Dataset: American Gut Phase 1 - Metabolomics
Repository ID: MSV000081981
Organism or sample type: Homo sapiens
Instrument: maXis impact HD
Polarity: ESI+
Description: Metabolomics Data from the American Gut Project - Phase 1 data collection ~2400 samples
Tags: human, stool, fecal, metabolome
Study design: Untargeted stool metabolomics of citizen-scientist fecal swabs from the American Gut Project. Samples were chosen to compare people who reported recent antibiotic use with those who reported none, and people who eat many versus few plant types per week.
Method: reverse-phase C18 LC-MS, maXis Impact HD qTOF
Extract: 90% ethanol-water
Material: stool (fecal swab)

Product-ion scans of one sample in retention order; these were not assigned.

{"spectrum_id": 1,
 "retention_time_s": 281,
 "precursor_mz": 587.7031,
 "ms2": [[80.0536, 27], [87.0431, 65], [99.0777, 23], [115.0748, 26], [124.0843, 22], [129.0591, 22], [131.0890, 22], [133.0887, 63], [150.0605, 22], [160.1213, 22], [168.1082, 61], [175.1059, 31], [177.1100, 100], [188.1008, 24], [202.1371, 25], [212.1339, 45], [220.0964, 22], [221.1396, 65], [223.1351, 22], [240.1082, 22], [279.0976, 26], [296.9060, 25], [299.1444, 26], [301.1556, 41], [327.2017, 26], [347.2123, 22], [349.6768, 27], [357.2208, 23], [399.2254, 24], [436.7160, 26], [438.0158, 22], [529.2515, 23], [551.3126, 30], [585.2391, 56], [585.3169, 23], [586.0366, 31]]}

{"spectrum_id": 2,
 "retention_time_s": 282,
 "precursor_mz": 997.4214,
 "ms2": [[132.0660, 11], [154.1255, 9], [161.1293, 8], [169.1017, 10], [209.0767, 8], [225.0969, 7], [297.0452, 7], [301.0233, 7], [301.1647, 7], [350.7184, 10], [377.1964, 8], [385.0906, 21], [406.2243, 8], [433.0313, 9], [453.2075, 10], [474.7391, 7], [489.1653, 7], [550.1539, 10], [559.1240, 10], [581.7381, 8], [592.0786, 9], [600.8251, 8], [725.0664, 7], [777.4882, 7], [792.8920, 8], [926.8158, 7], [984.4427, 9], [993.4454, 10], [993.4767, 14], [993.5378, 7], [993.6080, 7], [994.4827, 11], [995.3583, 8], [995.4991, 8], [995.8210, 8], [997.4205, 100]]}

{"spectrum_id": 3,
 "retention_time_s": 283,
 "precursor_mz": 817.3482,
 "ms2": [[137.0600, 2], [160.0578, 2], [163.1086, 1], [217.0032, 2], [270.9239, 1], [274.1415, 2], [318.1699, 2], [348.1413, 1], [375.0973, 2], [392.1891, 1], [433.2053, 3], [434.2152, 3], [473.1995, 2], [477.2740, 2], [500.2380, 2], [524.2317, 1], [558.7194, 3], [604.0561, 2], [607.2063, 2], [613.2397, 2], [619.7451, 2], [632.2911, 1], [685.0717, 2], [726.3852, 3], [747.3622, 3], [748.2783, 2], [753.2601, 2], [760.4800, 2], [778.3753, 1], [791.9100, 2], [797.3867, 2], [813.2921, 3], [813.3768, 2], [814.9656, 2], [815.3557, 4], [817.3488, 100]]}

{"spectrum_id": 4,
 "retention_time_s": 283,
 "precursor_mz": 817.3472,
 "ms2": [[89.0569, 1], [103.1248, 1], [140.9961, 1], [155.0685, 1], [221.1329, 1], [224.9414, 1], [227.1343, 1], [239.1550, 1], [381.9657, 1], [389.1782, 1], [403.0361, 1], [416.1588, 1], [418.2075, 1], [434.2052, 1], [437.2529, 1], [451.2358, 1], [473.1938, 1], [481.5831, 1], [499.2971, 1], [533.3064, 1], [585.2189, 1], [601.2486, 1], [663.6498, 1], [671.2913, 1], [677.3098, 1], [689.2604, 1], [689.2932, 1], [751.6532, 1], [779.3624, 1], [781.3645, 1], [798.4252, 1], [813.4029, 2], [814.2863, 1], [814.4117, 1], [815.3434, 1], [817.3466, 100]]}

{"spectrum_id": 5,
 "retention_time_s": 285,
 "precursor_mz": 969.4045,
 "ms2": [[133.1025, 6], [135.0801, 8], [147.0880, 7], [174.1389, 9], [203.0991, 6], [213.1288, 6], [218.1095, 6], [218.1983, 6], [229.0674, 6], [237.1303, 6], [299.0856, 8], [329.1610, 8], [333.2275, 7], [355.2105, 6], [414.1445, 8], [415.1498, 6], [420.9437, 6], [435.2150, 9], [440.7877, 8], [462.1534, 6], [490.5146, 6], [494.0412, 6], [508.7228, 6], [622.2836, 7], [644.4515, 9], [659.3549, 6], [665.2606, 6], [679.3080, 6], [706.9252, 7], [722.8344, 8], [742.8133, 12], [756.3115, 6], [805.2927, 7], [823.1141, 6], [965.5081, 6], [969.4097, 100]]}

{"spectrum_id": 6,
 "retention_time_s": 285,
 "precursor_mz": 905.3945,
 "ms2": [[123.0445, 1], [131.0891, 1], [155.0708, 2], [193.8795, 2], [212.0956, 2], [212.1509, 1], [213.1147, 2], [226.1702, 1], [227.1098, 2], [237.0865, 1], [259.1441, 2], [267.1383, 1], [317.1991, 2], [325.1586, 2], [325.2514, 1], [336.1963, 1], [339.1624, 2], [343.1639, 2], [385.1564, 2], [391.2416, 2], [463.2789, 2], [509.2159, 1], [549.0950, 1], [628.2643, 1], [657.3771, 1], [680.2761, 1], [681.0676, 1], [693.4034, 3], [708.3882, 1], [716.5781, 2], [727.4321, 3], [747.0634, 1], [892.4969, 2], [892.5408, 3], [902.4617, 2], [905.3990, 100]]}

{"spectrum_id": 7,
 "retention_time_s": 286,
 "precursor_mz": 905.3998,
 "ms2": [[94.0717, 1], [108.0503, 1], [113.0951, 1], [129.0692, 2], [153.0924, 1], [194.1127, 1], [217.1075, 1], [221.1331, 1], [233.0577, 1], [257.1053, 1], [262.1474, 1], [278.0980, 1], [299.1524, 2], [341.1658, 1], [369.6653, 1], [372.9495, 1], [395.2076, 1], [429.1558, 1], [461.1310, 1], [473.1986, 2], [487.4882, 1], [533.1379, 1], [586.7560, 1], [606.7740, 1], [639.3577, 1], [685.4653, 1], [687.7573, 1], [689.2894, 1], [693.3899, 2], [790.3519, 1], [817.3489, 2], [890.4817, 1], [892.5159, 3], [901.4447, 1], [903.2197, 1], [905.4008, 100]]}

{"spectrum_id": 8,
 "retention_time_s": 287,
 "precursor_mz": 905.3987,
 "ms2": [[141.0520, 1], [173.0808, 1], [180.9911, 1], [191.1059, 1], [194.1048, 1], [195.0820, 1], [237.1571, 1], [261.1331, 1], [262.3028, 1], [302.1454, 1], [325.1594, 1], [434.2117, 1], [437.2115, 1], [476.2360, 1], [527.3198, 2], [531.1882, 1], [543.2476, 2], [599.5886, 1], [627.3666, 1], [629.3677, 1], [657.3844, 1], [671.2787, 1], [675.3971, 1], [689.3025, 1], [693.4031, 3], [695.4117, 1], [727.3971, 1], [730.4399, 1], [786.2543, 1], [889.4787, 1], [890.4827, 2], [892.5159, 8], [901.4498, 1], [902.4474, 2], [903.3676, 1], [905.3990, 100]]}

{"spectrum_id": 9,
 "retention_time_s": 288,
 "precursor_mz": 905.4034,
 "ms2": [[112.0453, 3], [121.1030, 5], [139.0441, 4], [173.0819, 3], [177.0916, 3], [185.1031, 3], [199.1627, 3], [212.1500, 3], [213.1088, 3], [273.0651, 4], [291.0214, 3], [295.1942, 3], [299.1049, 5], [303.1375, 4], [345.1296, 3], [345.1962, 3], [374.0758, 3], [393.1696, 3], [394.0698, 3], [426.5170, 4], [433.2164, 5], [434.2064, 5], [491.2754, 5], [499.3029, 3], [510.2469, 3], [649.4225, 3], [689.2980, 3], [722.3477, 3], [782.3129, 3], [822.3890, 3], [841.9758, 4], [892.4742, 3], [901.1556, 3], [901.5808, 3], [903.3884, 4], [905.3969, 100]]}

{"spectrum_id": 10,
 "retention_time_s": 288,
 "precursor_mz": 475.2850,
 "ms2": [[78.0050, 4], [87.0427, 4], [111.0797, 4], [134.0817, 4], [142.9555, 6], [147.1178, 5], [154.0872, 4], [163.0281, 5], [169.0862, 7], [170.0926, 4], [175.1453, 5], [211.9185, 4], [225.0682, 5], [237.0738, 4], [240.9854, 5], [247.0503, 4], [247.9425, 4], [251.2077, 4], [271.1422, 4], [275.2319, 4], [297.0111, 6], [323.1954, 6], [340.1519, 6], [353.1763, 7], [363.0675, 5], [383.3011, 4], [394.1113, 5], [399.1722, 6], [413.1074, 4], [413.9968, 5], [416.3155, 5], [417.2289, 6], [422.1673, 4], [429.1454, 6], [429.2820, 11], [475.2887, 100]]}

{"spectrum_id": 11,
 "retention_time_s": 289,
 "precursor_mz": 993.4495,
 "ms2": [[147.0936, 4], [185.1355, 4], [221.1191, 3], [261.1119, 4], [299.1340, 6], [341.1076, 3], [371.1239, 3], [384.0312, 4], [391.2649, 6], [401.0800, 4], [464.8818, 4], [465.1520, 3], [473.1988, 5], [485.2093, 3], [540.3455, 4], [541.3270, 3], [588.2898, 4], [636.9925, 3], [650.2752, 4], [662.6367, 3], [689.3016, 4], [731.9684, 3], [732.8400, 4], [763.4466, 4], [768.2762, 3], [782.4190, 3], [786.4193, 3], [789.3272, 4], [875.4307, 4], [893.1141, 5], [909.9857, 3], [923.7997, 3], [986.5994, 3], [989.4045, 3], [989.4897, 4], [993.4500, 100]]}

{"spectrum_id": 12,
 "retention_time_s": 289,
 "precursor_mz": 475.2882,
 "ms2": [[118.0870, 6], [126.0874, 7], [141.0740, 8], [173.1277, 5], [182.8930, 8], [232.0242, 7], [243.0964, 7], [251.0707, 5], [265.1318, 4], [271.2049, 7], [275.1489, 7], [279.0992, 5], [298.1749, 7], [301.1554, 5], [307.1269, 8], [340.1252, 5], [349.1073, 6], [357.3121, 4], [361.2360, 4], [367.0704, 5], [379.1661, 6], [411.1594, 5], [411.6998, 6], [413.1718, 6], [414.1977, 6], [428.4539, 7], [429.2768, 13], [430.2847, 5], [431.2043, 5], [444.1225, 6], [449.9592, 6], [460.2893, 5], [470.1509, 9], [473.2085, 6], [473.2690, 9], [475.2895, 100]]}
